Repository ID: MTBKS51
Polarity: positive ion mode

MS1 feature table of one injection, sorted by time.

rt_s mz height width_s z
113 355.068 6.2e1 3 -
113 538.115 5.1e1 3 -
113 123.042 3.9e1 3 -
114 328.115 4.1e1 5 -
115 170.043 3.4e1 4 -
115 141.958 1.3e2 70 -
115 332.128 7.7e1 3 -
115 241.152 4.5e1 7 -
115 102.014 3.5e1 21 -
118 210.062 6.8e1 4 -
118 133.104 4.9e1 3 -
120 138.091 7.7e1 4 -
120 412.149 5.8e1 3 -
121 186.956 4.1e1 13 -
121 305.083 3.3e1 2 -
122 116.070 1.1e2 3 1
122 148.051 8.1e1 4 -
122 149.044 5.0e1 4 -
122 180.069 4.2e1 4 -
122 152.056 3.7e1 3 -
123 392.103 3.5e1 4 -
124 102.128 3.3e1 4 -
125 158.002 9.4e1 20 -
126 130.967 7.9e1 27 -
126 113.963 1.1e2 27 1
128 130.007 3.4e1 27 -
129 128.951 6.2e1 28 -
130 342.133 1.1e2 2 -
131 124.039 1.2e2 3 -
131 286.089 5.1e1 2 -
132 332.048 1.3e2 7 -
132 706.092 3.3e1 2 -
133 590.009 9.4e1 6 -
133 1546.058 4.6e1 4 -
133 1123.098 4.2e1 4 -
133 132.379 1.3e2 3 -
133 1144.068 1.1e2 5 -
133 1467.108 8.9e1 4 1
133 587.169 7.1e1 4 -
133 1224.090 6.8e1 4 1
133 764.103 5.7e1 5 1
133 851.067 5.5e1 3 -
133 1517.107 5.5e1 4 -
133 671.121 4.9e1 3 -
133 1519.094 4.8e1 2 1
133 276.085 4.2e1 5 -
133 1840.154 4.1e1 3 -
133 785.022 4.1e1 5 -
133 1470.126 3.8e1 3 -
134 609.077 8.1e1 4 -
134 145.050 7.7e1 5 -
134 1495.151 7.3e1 3 1
134 1064.113 7.2e1 5 1
134 1786.227 7.1e1 3 1
134 1466.098 5.5e1 4 -
134 1867.208 4.6e1 3 -
134 479.048 3.4e1 5 -
134 721.046 1.1e2 4 -
134 1098.076 7.4e1 5 -
134 1547.063 5.3e1 4 1
135 705.079 1.1e2 5 -
135 931.023 7.5e1 4 -
135 1093.069 7.3e1 5 -
135 933.032 3.5e1 3 -
135 722.038 5.6e1 6 -
135 411.995 5.0e1 8 -
135 316.076 4.9e1 4 -
135 380.985 3.4e1 4 -
136 478.034 4.5e1 5 -
136 426.961 4.2e1 7 -
136 318.054 1.2e2 6 -
137 318.051 1.1e2 5 -
137 468.990 3.5e1 4 -
139 130.967 6.4e1 4 -
139 286.140 4.6e1 5 -
140 286.134 5.9e1 6 -
140 102.013 3.5e1 5 -
141 224.078 6.3e1 4 -
141 386.118 7.2e1 2 -
142 146.060 8.0e1 3 -
142 128.951 6.0e1 6 -
142 174.096 4.9e1 3 -
143 180.065 9.6e1 3 -
144 227.074 1.1e2 4 -
145 164.069 1.2e2 3 -
145 192.065 8.3e1 3 -
146 125.024 6.7e1 3 -
147 329.044 6.9e1 3 -
147 322.105 5.9e1 2 -
147 102.012 4.4e1 18 -
148 186.954 6.0e1 9 -
150 141.959 1.1e2 34 -
151 327.042 7.8e1 4 -
151 223.051 5.1e1 3 -
151 109.029 5.1e1 4 -
151 127.038 1.1e2 3 1
151 311.068 8.9e1 4 -
151 385.094 6.0e1 3 -
151 313.047 5.8e1 2 -
151 341.990 4.6e1 3 -
151 310.073 3.8e1 4 -
151 517.960 3.3e1 3 -
154 167.089 9.7e1 3 -
154 121.085 7.7e1 2 -
155 344.083 3.8e1 3 -
158 370.996 9.2e1 3 -
158 385.101 5.4e1 4 -
158 112.075 3.2e1 5 -
158 155.034 8.2e1 3 -
158 252.066 5.4e1 4 -
158 365.179 5.3e1 5 -
158 342.111 4.6e1 7 -
159 227.100 4.8e1 3 -
160 162.056 6.0e1 3 -
160 344.096 3.4e1 4 -
160 194.083 9.6e1 3 -
161 111.020 3.4e1 24 -
161 128.953 5.7e1 4 -
163 770.149 5.2e1 4 -
164 282.974 5.9e1 3 -
166 186.957 5.8e1 28 -
166 417.120 3.3e1 2 -
168 174.967 3.9e1 3 -
169 453.046 1.0e2 4 -
169 793.070 8.8e1 3 -
169 367.120 5.3e1 3 -
169 170.099 4.4e1 3 -
172 128.951 6.3e1 30 -
173 186.957 4.6e1 3 -
175 361.021 1.3e2 3 -
175 441.981 8.1e1 3 -
175 332.069 6.2e1 3 -
176 186.953 4.8e1 3 -
180 186.957 5.7e1 4 -
181 310.152 5.8e1 3 2
181 130.008 4.9e1 54 -
181 158.002 1.1e2 62 -
182 128.951 7.2e1 26 -
184 477.967 6.3e1 3 -
184 446.004 1.2e2 2 -
184 162.041 7.6e1 3 -
184 196.045 5.8e1 3 -
184 474.965 4.8e1 3 -
184 132.046 4.6e1 3 -
184 358.092 3.5e1 4 -
185 132.050 4.7e1 5 -
187 392.136 6.2e1 5 -
188 186.956 5.9e1 14 -
188 111.020 4.4e1 27 -
188 349.095 6.0e1 5 -
188 117.091 5.8e1 3 -
189 250.145 9.8e1 3 -
192 413.130 5.5e1 3 -
192 191.034 1.2e2 3 -
194 141.959 8.5e1 32 -
195 209.141 3.9e1 3 -
196 130.966 8.5e1 60 1
197 102.013 3.9e1 6 -
197 154.990 3.4e1 3 -
198 113.964 1.3e2 63 -
199 393.061 7.3e1 6 -
200 209.057 1.2e2 3 -
200 871.059 8.8e1 2 -
200 449.056 8.3e1 4 -
200 996.060 7.0e1 3 1
200 368.098 6.9e1 3 -
200 401.094 6.8e1 4 -
200 1040.106 5.3e1 4 -
200 189.049 5.0e1 3 -
200 916.107 4.8e1 3 -
200 738.193 4.4e1 4 -
200 407.059 3.7e1 4 -
200 898.093 3.5e1 2 1
200 234.098 3.5e1 4 -
200 185.121 9.0e1 3 -
200 336.109 8.1e1 3 -
200 944.141 7.6e1 3 -
200 543.202 7.5e1 2 -
200 239.046 7.2e1 3 -
200 1011.136 6.9e1 3 -
200 131.070 5.9e1 5 -
200 138.127 5.8e1 4 -
200 367.088 4.9e1 5 -
200 754.063 4.4e1 3 -
200 259.119 3.7e1 5 -
200 745.064 3.4e1 4 -
200 487.000 3.4e1 4 -
200 576.193 3.2e1 3 -
201 204.122 7.5e1 3 -
201 1042.093 4.6e1 3 1
201 518.065 4.1e1 4 -
201 532.055 3.9e1 4 1
205 440.028 8.2e1 4 -
205 353.995 7.0e1 3 -
205 411.081 4.1e1 3 -
208 369.110 8.5e1 6 -
209 128.952 5.8e1 10 -
211 457.101 4.4e1 8 -
212 102.014 4.5e1 10 -
215 130.008 5.7e1 25 -
216 141.959 8.7e1 76 -
220 154.992 3.5e1 10 -
221 125.023 4.1e1 4 -
222 186.956 6.6e1 36 -
223 409.022 8.4e1 3 -
224 440.135 1.2e2 3 -
224 210.058 5.1e1 3 -
224 744.200 3.5e1 5 -
224 397.018 1.2e2 3 -
224 477.978 1.1e2 2 1
224 344.110 9.3e1 3 -
224 176.054 4.0e1 3 -
225 369.105 9.3e1 5 -
228 795.202 1.2e2 3 1
229 827.144 1.3e2 3 -
229 398.172 1.2e2 2 -
229 236.128 5.6e1 3 -
229 791.230 3.8e1 6 -
229 790.243 1.1e2 2 -
229 409.100 1.0e2 3 -
229 387.114 9.7e1 4 -
229 175.039 6.7e1 3 -
229 418.157 6.0e1 5 -
229 174.967 5.7e1 4 -
229 666.096 5.2e1 3 -
229 607.623 4.5e1 2 2
229 800.178 4.4e1 3 1
230 404.141 1.4e2 3 -
230 226.079 1.0e2 4 -
231 383.110 7.0e1 4 -
231 877.154 6.8e1 3 1
231 382.086 6.0e1 3 -
231 453.032 3.4e1 3 -
231 421.095 3.3e1 3 -
232 238.072 9.8e1 4 -
232 423.073 7.7e1 4 -
232 398.106 4.9e1 3 -
232 177.075 3.5e1 3 -
232 431.096 3.8e1 3 -
234 102.013 5.2e1 26 -
236 355.114 4.2e1 2 -
237 411.074 1.0e2 2 -
237 432.173 7.0e1 3 -
238 409.101 1.1e2 2 -
238 441.033 1.0e2 3 -
238 208.068 7.9e1 3 -
238 224.067 7.1e1 3 -
238 386.108 5.8e1 3 -
238 338.002 4.4e1 5 -
238 369.106 3.7e1 4 -
238 418.161 9.8e1 3 -
238 341.133 3.7e1 3 -
239 538.177 5.8e1 4 -
240 225.147 5.1e1 3 -
240 354.109 3.5e1 3 -
240 189.125 4.0e1 3 -
240 163.112 3.4e1 4 -
242 186.956 6.5e1 3 -
245 757.191 7.5e1 4 -
246 111.979 3.5e1 4 -
249 154.988 3.4e1 6 -
249 207.065 6.4e1 3 1
249 354.108 5.8e1 3 -
249 102.013 4.5e1 21 -
251 182.976 3.3e1 8 -
251 193.047 3.3e1 3 -
253 484.172 4.4e1 3 -
253 476.292 4.8e1 2 -
255 648.057 7.7e1 4 -
255 162.056 5.4e1 4 -
255 487.026 3.5e1 4 -
256 340.155 6.8e1 4 -
256 231.049 5.7e1 4 -
256 417.058 3.8e1 5 -
256 376.039 3.7e1 3 -
256 127.040 4.6e1 3 -
258 449.097 5.2e1 4 -
259 537.193 6.3e1 4 -
259 625.152 5.5e1 3 -
260 235.619 1.3e2 2 -
261 772.237 3.8e1 5 -
261 741.200 3.8e1 4 1
261 576.160 3.7e1 3 -
262 207.136 6.4e1 4 -
263 520.323 3.8e1 3 -
265 512.194 7.9e1 5 -
265 512.187 7.0e1 4 1
266 400.120 3.7e1 4 -
267 130.065 6.1e1 3 -
267 205.038 3.8e1 3 -
267 110.095 3.7e1 3 -
267 799.309 1.3e2 3 -
267 208.081 9.2e1 3 -
267 423.041 7.1e1 3 -
267 386.116 4.4e1 3 -
267 452.017 3.4e1 5 -
268 224.077 4.4e1 3 -
268 174.096 3.3e1 3 -
270 111.984 3.6e1 11 -
272 440.101 1.3e2 4 -
273 165.126 7.4e1 4 -
273 826.274 5.6e1 3 -
274 575.155 4.1e1 6 -
274 154.988 3.9e1 9 -
276 528.046 4.8e1 2 -
276 632.057 3.9e1 4 -
279 130.967 9.9e1 90 -
279 143.039 3.4e1 26 -
279 102.013 4.7e1 23 -
279 503.171 4.4e1 3 -
281 219.096 4.5e1 3 -
282 111.019 6.5e1 66 -
282 783.277 6.0e1 3 -
283 374.135 4.7e1 5 -
285 130.008 6.9e1 47 -
287 450.185 1.2e2 4 -
287 355.108 7.5e1 3 -
287 257.099 6.8e1 3 -
287 464.203 6.2e1 4 -
287 123.045 4.6e1 3 -
287 472.051 1.3e2 2 -
287 155.069 1.0e2 3 -
287 188.109 7.9e1 3 -
287 355.112 7.3e1 5 -
287 473.056 6.9e1 4 -
288 325.105 3.5e1 6 -
289 154.988 4.3e1 12 -
292 357.082 3.7e1 3 -
292 633.082 1.3e2 4 -
292 1059.111 1.0e2 4 -
292 700.134 9.8e1 4 -
292 619.056 8.0e1 4 1
292 738.064 7.5e1 5 -
292 373.076 7.2e1 4 -
292 426.151 7.2e1 3 -
292 1413.175 6.7e1 3 1
292 229.974 6.3e1 7 -
292 1038.228 5.6e1 4 -
292 757.136 5.1e1 3 -
292 888.047 5.1e1 4 -
292 700.607 3.7e1 4 -
293 719.089 1.2e2 2 1
293 681.139 1.2e2 3 1
293 1073.117 8.6e1 4 -
293 545.110 7.6e1 3 -
293 327.067 7.5e1 4 1
293 739.069 7.2e1 5 -
293 663.091 6.7e1 4 -
293 331.110 5.3e1 4 -
293 207.289 4.9e1 3 -
293 369.089 4.7e1 4 -
293 601.043 4.5e1 4 -
293 356.067 4.5e1 3 -
293 696.147 4.4e1 3 -
293 664.110 4.2e1 2 -
293 438.028 3.6e1 6 -
293 499.059 3.5e1 6 1
293 513.077 8.9e1 4 -
293 987.159 8.3e1 5 1
293 327.063 7.3e1 5 -
293 412.000 7.0e1 5 -
293 665.111 7.0e1 3 -
293 589.095 5.8e1 4 -
293 503.102 5.3e1 3 -
293 1399.176 4.3e1 3 -
293 776.057 3.3e1 3 -
294 350.001 1.3e2 4 -
294 413.009 7.4e1 4 1
294 326.052 4.5e1 4 -
295 212.088 3.3e1 5 -
295 470.177 3.2e1 4 -
296 254.080 7.3e1 3 -
297 363.062 1.3e2 5 -
297 703.111 1.3e2 4 -
297 719.075 1.1e2 3 1
297 733.061 7.3e1 4 -
297 739.061 7.2e1 4 -
297 1046.157 6.6e1 3 -
297 383.102 6.0e1 6 -
297 229.971 5.1e1 5 -
297 386.132 4.8e1 5 -
297 132.047 4.7e1 4 -
297 633.090 3.9e1 4 -
297 545.109 3.6e1 4 -
298 706.108 1.2e2 4 -
298 339.061 1.1e2 10 -
298 529.013 6.6e1 3 -
298 730.059 5.1e1 3 -
298 1073.121 3.6e1 4 -
298 707.098 3.6e1 5 -
298 393.993 7.5e1 4 -
298 224.070 3.7e1 5 -
298 331.115 3.4e1 4 -
300 154.988 3.5e1 8 -
303 191.032 4.7e1 5 -
303 341.134 4.6e1 3 -
304 182.189 7.7e1 5 -
304 186.958 6.2e1 4 -
306 559.178 4.2e1 4 -
308 111.981 3.3e1 14 -
